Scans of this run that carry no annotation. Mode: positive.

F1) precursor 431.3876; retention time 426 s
**HIGH** 413.378
**MID** 109.101	133.101	135.117	145.101	147.117	159.117	161.132	173.132	187.148	201.163	213.163	255.210	395.367
**LOW** 105.070	107.086	111.117	119.086	121.101	123.117	149.132	163.148	175.148	177.127	199.148	215.179	227.179	241.195

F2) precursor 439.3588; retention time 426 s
**HIGH** 439.360
**MID** 107.086	109.101	119.086	121.101	123.117	133.101	135.117	137.132	147.117	149.132	159.117	161.132	163.148	173.132	175.148	177.164	189.163	191.179	199.148	201.164	203.179	217.159	217.194	219.175	235.169	403.337	421.348

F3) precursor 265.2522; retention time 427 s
**HIGH** 109.101	121.101	247.242	265.252
**MID** 107.086	111.081	111.117	123.117	135.117	137.132	149.132	151.148	163.148	165.164	177.164	191.179
**LOW** 113.097	125.132	139.111

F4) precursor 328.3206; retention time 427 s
**HIGH** 109.101	111.117	121.101	135.117
**MID** 100.076	107.086	111.080	114.092	123.117	125.096	125.132	128.107	139.112	142.123	149.132	163.148	177.164	268.299	275.272	293.283	310.310	328.321
**LOW** 167.143	181.158	205.195	219.210	254.284	292.299

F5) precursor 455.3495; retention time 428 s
**HIGH** 137.132	187.148	191.179
**MID** 107.086	109.101	119.086	121.101	123.117	133.101	135.117	147.117	149.132	159.117	161.132	173.132	177.127	189.163	199.148	203.179	205.158	215.143	217.159	227.179	245.190	377.320	395.331	437.341	455.354

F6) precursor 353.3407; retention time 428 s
**HIGH** 109.101	121.101	135.117	149.132	163.148
**MID** 107.086	111.081	111.117	115.076	123.117	125.096	139.112	153.127	167.143	177.164	191.179	205.195	219.211	317.319
**LOW** 119.086	129.091	133.101	137.133	159.117	181.158	195.174	233.225	335.233

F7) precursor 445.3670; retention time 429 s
**HIGH** 107.086	109.101	121.101	123.117	133.101	135.117	145.101	147.117	149.132	191.106	409.346	427.357
**MID** 105.070	111.117	119.086	131.085	155.070	159.117	161.132	163.148	165.164	173.132	175.148	189.163	269.190	287.201	341.320	343.335

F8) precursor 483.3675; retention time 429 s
**HIGH** 125.096
**MID** 107.086	109.101	171.101	189.112	227.127	483.367
**LOW** 111.081	111.117	123.117	135.080	137.132	143.106	153.091	239.236	465.333

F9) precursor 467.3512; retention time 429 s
**HIGH** 175.148	187.148	201.164	269.226	467.351
**MID** 107.086	109.101	119.086	121.101	123.117	133.101	135.117	145.101	147.117	151.112	159.117	161.132	173.132	185.132	189.164	199.148	203.179	213.163	215.179	219.174	389.320	407.331	449.340

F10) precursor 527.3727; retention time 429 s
**HIGH** 151.112	175.148	187.148	201.164	269.226
**MID** 107.086	109.101	119.086	121.101	123.117	133.101	145.101	147.117	159.117	161.132	173.132	189.164	199.148	203.179	213.163	215.179	219.174	357.242	389.320	407.331	449.341	467.352	486.364

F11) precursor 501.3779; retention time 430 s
**HIGH** 125.096	189.112	227.128
**MID** 107.086	109.101	171.101	245.138	313.273	483.371
**LOW** 111.080	123.117	135.080	137.132	143.107	153.091	163.075	165.165	167.106	239.236	409.346

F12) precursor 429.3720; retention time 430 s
**HIGH** 393.351	411.362	429.374
**MID** 105.070	107.086	109.101	111.117	119.086	121.101	123.117	131.085	133.101	135.117	145.101	147.117	149.132	157.101	159.117	161.132	163.148	173.132	175.112	185.132	197.133	199.148	211.148	239.179	253.195

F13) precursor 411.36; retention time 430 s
**HIGH** 393.351	411.363
**MID** 107.086	109.101	121.101	123.117	133.101	135.117	145.101	147.117	149.132	157.101	159.117	161.132	173.132	175.112	199.148	211.148	253.195
**LOW** 111.117	119.086	163.148	171.117	185.132	213.164	225.163	239.179	271.206

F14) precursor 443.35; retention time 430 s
**HIGH** 340.276	383.331	425.340
**MID** 107.086	109.101	119.086	121.101	123.117	133.101	135.117	137.132	145.101	147.117	149.132	159.116	161.096	161.132	163.148	173.096	175.112	175.148	189.163	191.106	203.180	285.184	339.268	407.329	443.349

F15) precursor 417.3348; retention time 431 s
**HIGH** 115.076	417.336
**MID** 105.070	107.086	109.101	119.086	121.102	123.117	127.076	133.101	135.117	145.101	147.116	149.132	159.117	161.133	163.147	171.116	199.149	213.164	241.195	245.152	261.257	353.319	371.330	381.315	399.324
**LOW** 111.117

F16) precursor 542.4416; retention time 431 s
**HIGH** 140.070	158.081
**MID** 141.055	176.091	524.431	542.439
**LOW** 109.101	112.076	123.044	128.071	138.092	156.102	219.065	247.132	506.421

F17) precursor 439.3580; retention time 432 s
**HIGH** 109.101	421.347	439.361
**MID** 107.086	111.117	119.086	121.101	123.117	125.096	133.101	135.117	147.117	149.133	159.117	161.132	163.148	175.148	177.164	187.147	189.164	191.180	201.164	203.179	217.159	219.174	235.169	327.267	403.334

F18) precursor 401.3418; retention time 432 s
**HIGH** 135.117	275.273	383.331	401.341
**MID** 107.086	109.101	111.117	121.101	123.117	133.101	145.101	147.117	149.132	159.116	161.132	163.148	175.148	177.164	191.179	199.148	203.179	215.142	257.189	365.319
**LOW** 131.086	187.148	201.163	243.175

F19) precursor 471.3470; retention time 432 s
**HIGH** 121.101	231.210	471.346
**MID** 107.086	109.102	119.086	123.117	133.101	135.117	137.132	145.101	147.117	149.133	159.117	161.132	163.148	173.132	175.148	189.163	191.179	203.179	217.195	395.366	425.338	453.334
**LOW** 195.138	375.252	435.324

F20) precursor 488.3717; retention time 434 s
**HIGH** 231.210	471.346
**MID** 109.102	121.102	123.117	195.138	217.195	375.252	425.340	453.336
**LOW** 107.086	133.101	135.117	137.132	147.116	149.132	163.148	175.148	181.123	189.164	191.180	203.179	233.154	329.248	347.219	361.237	407.330	435.327

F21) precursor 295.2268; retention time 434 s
**HIGH** 109.101	151.112	277.216	295.225
**MID** 105.070	107.086	113.096	119.086	121.101	123.117	125.096	127.112	133.101	135.117	137.096	141.127	147.116	149.132	153.127	161.132	165.127	179.143	221.117	239.090	249.221	259.206
**LOW** 111.080	171.116

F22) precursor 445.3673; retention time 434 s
**HIGH** 427.356	445.367
**MID** 107.086	109.101	111.117	119.086	121.101	123.117	133.101	135.117	145.101	147.117	149.132	159.116	171.117	173.096	173.132	175.112	199.148	227.143	245.153	251.180	255.174	269.190	287.200	381.351	391.335	409.345

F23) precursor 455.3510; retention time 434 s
**HIGH** 437.341
**MID** 109.101	217.159	395.330	455.349
**LOW** 107.086	119.086	121.101	123.117	133.101	135.117	137.132	147.117	149.133	153.091	161.133	163.148	187.148	189.164	191.143	191.180	203.180	205.194	217.195	231.138	299.202	409.346	419.333

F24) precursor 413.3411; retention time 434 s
**HIGH** 135.117	275.273
**MID** 107.086	109.101	121.101	123.117	149.132	163.148	177.164	191.179	413.338
**LOW** 105.070	109.065	111.081	111.117	133.101	137.132	147.116	151.148	159.117	161.132	165.164	173.133	205.195	219.210	367.335	385.346	395.372

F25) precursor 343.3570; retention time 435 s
**HIGH** 105.034	111.117	163.075
**MID** 125.132
**LOW** 107.086	109.101	121.102	123.118	125.097	258.280	283.242

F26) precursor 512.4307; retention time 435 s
**HIGH** 138.091	156.102	494.419
**MID** 109.101	110.097	121.065	126.091	139.075	174.112	175.148	203.179	512.434
**LOW** 107.086	111.081	119.086	120.081	133.101	147.117	161.132	176.151	187.148	188.151	189.163	201.163	202.167	204.182	392.338	476.408

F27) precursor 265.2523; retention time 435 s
**HIGH** 109.101	121.101	135.117	247.242	265.252
**MID** 107.086	111.081	111.117	123.117	137.132	149.132	151.148	163.148	165.164	177.090	177.164	191.179
**LOW** 113.096	118.890	125.096	125.132	149.022	153.127	167.143	195.174	205.195	209.080

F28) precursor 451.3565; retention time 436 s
**HIGH** 187.148	201.163	391.335
**MID** 107.086	109.101	119.086	121.101	123.117	133.101	135.117	137.132	145.101	147.117	149.132	161.132	173.132	175.148	177.164	189.163	191.179	199.148	203.179	213.163	215.179	217.195	239.179	241.194	451.358

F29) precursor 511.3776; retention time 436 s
**HIGH** 175.148	187.148	201.164	203.179
**MID** 105.070	107.086	109.101	119.086	121.101	133.101	135.117	147.117	159.117	161.132	163.148	173.132	177.163	185.132	189.164	191.179	199.148	215.179	217.195	221.190	229.195	281.226	391.335	451.356

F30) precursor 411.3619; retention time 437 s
**HIGH** 159.117	161.132	393.352	411.362
**MID** 107.086	109.101	119.086	121.101	123.117	133.101	135.117	137.132	145.101	147.117	149.132	157.101	163.148	173.132	175.148	177.164	187.148	189.164	199.148	201.164	211.148	213.163	253.195	257.189

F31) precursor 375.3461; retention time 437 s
**HIGH** 133.086	151.097
**MID** 348.390

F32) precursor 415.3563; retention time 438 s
**HIGH** 109.101	379.336	397.346	415.357
**MID** 105.070	107.086	111.117	121.101	123.117	131.085	133.101	135.117	137.132	145.101	147.116	149.132	157.101	159.117	161.132	171.117	173.132	175.112	185.132	213.163	239.179	253.194	257.190	271.205

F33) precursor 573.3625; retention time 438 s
**HIGH** 257.029
**MID** 211.024	397.346
**LOW** 139.039	165.018	167.034	183.029	239.018	379.336

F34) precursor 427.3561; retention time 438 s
**HIGH** 109.101	427.357
**MID** 105.070	107.086	111.117	119.086	121.101	123.117	133.101	135.117	137.132	145.101	147.117	149.132	153.091	159.117	161.132	163.148	173.132	175.148	187.148	203.179	205.195	217.194	269.191	381.351	391.334	409.344

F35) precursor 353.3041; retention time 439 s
**HIGH** 109.101	169.122	183.138	279.232	353.303
**MID** 107.086	121.101	123.117	127.112	133.101	135.117	137.132	139.112	141.127	149.132	153.127	163.148	169.158	233.226	251.236	261.220	335.293
**LOW** 111.117	119.086	137.096	147.117	155.143	173.132

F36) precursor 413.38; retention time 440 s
**HIGH** 109.101	121.102	123.117	133.101	135.117	159.117	395.372
**MID** 105.070	107.086	111.117	119.085	131.086	137.132	145.101	147.117	149.133	157.101	161.133	163.148	173.132	187.148	199.148	201.163	213.163	255.211	275.273	301.140	395.328

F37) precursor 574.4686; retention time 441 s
**HIGH** 154.086	172.097	538.446
**MID** 136.076	137.060	142.086	155.070	190.107	520.438	556.456
**LOW** 108.081	109.065	109.101	111.081	113.060	124.076	133.086	208.118	378.373	502.425

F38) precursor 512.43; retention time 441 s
**HIGH** 138.091	156.102	494.419
**MID** 110.097	121.065	126.091	139.075	174.112	512.436
**LOW** 108.081	110.060	111.081	120.081	121.101	133.085	142.086	154.086	173.077	471.363	476.408

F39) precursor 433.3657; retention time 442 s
**HIGH** 415.356
**MID** 107.086	109.102	111.117	119.086	121.101	123.117	125.060	133.101	135.117	139.075	147.117	149.132	159.117	161.132	163.148	175.148	187.148	201.163	215.180	229.195	257.190	369.350	379.334	397.346
**LOW** 145.101	215.143	233.154

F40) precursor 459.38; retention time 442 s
**HIGH** 189.164	203.179	441.371
**MID** 105.070	107.086	109.101	119.085	121.101	123.117	133.101	135.117	137.132	139.075	147.117	149.132	161.132	163.148	175.148	179.106	191.179	193.122	207.138	217.195	221.190	231.174	249.185	287.236	423.363

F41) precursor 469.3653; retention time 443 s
**HIGH** 109.101	137.132
**MID** 107.086	111.117	119.086	121.102	123.117	133.101	135.117	147.117	149.132	151.148	161.132	171.117	173.132	175.148	179.179	189.164	191.179	201.164	203.179	213.164	227.179	351.304	391.335	409.346
**LOW** 163.148	177.164

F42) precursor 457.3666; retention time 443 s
**HIGH** 439.356
**MID** 123.117	137.132	175.148	221.153	243.210	301.216	303.231	393.351	411.362	421.346
**LOW** 107.086	109.101	121.101	135.117	149.132	151.148	165.091	177.163	191.179	193.122	217.195	245.226	289.216	315.231	329.247	343.263	457.369

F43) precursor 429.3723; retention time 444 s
**HIGH** 109.101	393.351	411.363	429.377
**MID** 105.070	107.086	111.117	119.086	121.101	123.117	133.101	135.117	145.101	147.117	149.132	157.101	159.117	161.132	173.132	175.112	187.148	199.148	201.164	211.148	229.158	239.179	253.194	271.205

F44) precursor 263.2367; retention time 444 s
**HIGH** 109.101	245.226	263.236
**MID** 105.070	107.086	119.086	121.102	123.117	133.101	135.117	137.132	147.117	149.132	161.132	163.148	165.164	175.148	179.179	189.163
**LOW** 111.081	113.096	127.111	137.096	151.112	153.127	177.163	219.210

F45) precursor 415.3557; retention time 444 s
**HIGH** 107.086	379.336	397.346	415.357
**MID** 105.070	109.101	111.117	119.086	121.101	123.117	133.101	135.117	137.132	145.102	147.117	149.132	159.117	161.132	163.148	175.148	187.148	197.133	215.143	225.164	239.179	243.174	257.190	369.351

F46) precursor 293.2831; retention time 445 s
**HIGH** 135.117
**MID** 107.086	109.101	111.117	121.101	123.117	149.132	151.112	163.148	177.163
**LOW** 119.086	133.101	137.096	137.133	149.096	163.111	165.127	191.179	223.132	247.204	275.200	275.272	293.283

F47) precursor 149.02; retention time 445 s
**HIGH** 105.034	149.023
**MID** 121.029
**LOW** 107.086	121.039	121.101	131.049

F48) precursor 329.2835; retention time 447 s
**HIGH** 109.101	175.148	189.163	207.174	311.273	329.283
**MID** 107.085	119.086	121.101	123.117	133.101	135.117	147.116	149.133	159.117	161.133	163.148	173.132	177.163	187.148	201.163	203.179	215.180	227.179	241.194	269.226
**LOW** 105.070	145.101

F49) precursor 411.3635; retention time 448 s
**HIGH** 411.362
**MID** 105.070	107.086	109.065	109.101	119.085	121.101	123.117	133.101	135.116	137.132	145.101	147.117	149.132	157.101	159.117	161.132	163.148	171.116	173.132	175.148	199.148	211.148	213.164	393.352
**LOW** 189.164	201.164	253.195

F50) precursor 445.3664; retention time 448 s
**HIGH** 107.086	109.101	145.101	269.190	287.200	409.346	427.357
**MID** 111.117	121.101	123.117	131.086	133.101	135.117	147.117	149.132	159.117	163.148	173.132	199.148	215.143	241.195	245.153	247.242	251.179	255.174	273.184	381.351	391.336

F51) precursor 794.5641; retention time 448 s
**HIGH** 321.242	794.553
**MID** 133.086	192.039
**LOW** 107.085	109.102	112.960	119.086	121.101	123.117	145.101	169.842	173.118	177.113	184.074	189.113	239.099	283.175	303.230	365.270	477.430	599.004	614.476

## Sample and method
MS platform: qExactive
Method: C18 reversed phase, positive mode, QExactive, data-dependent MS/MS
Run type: blank
Study: Fermentation Festival Samples GNPS
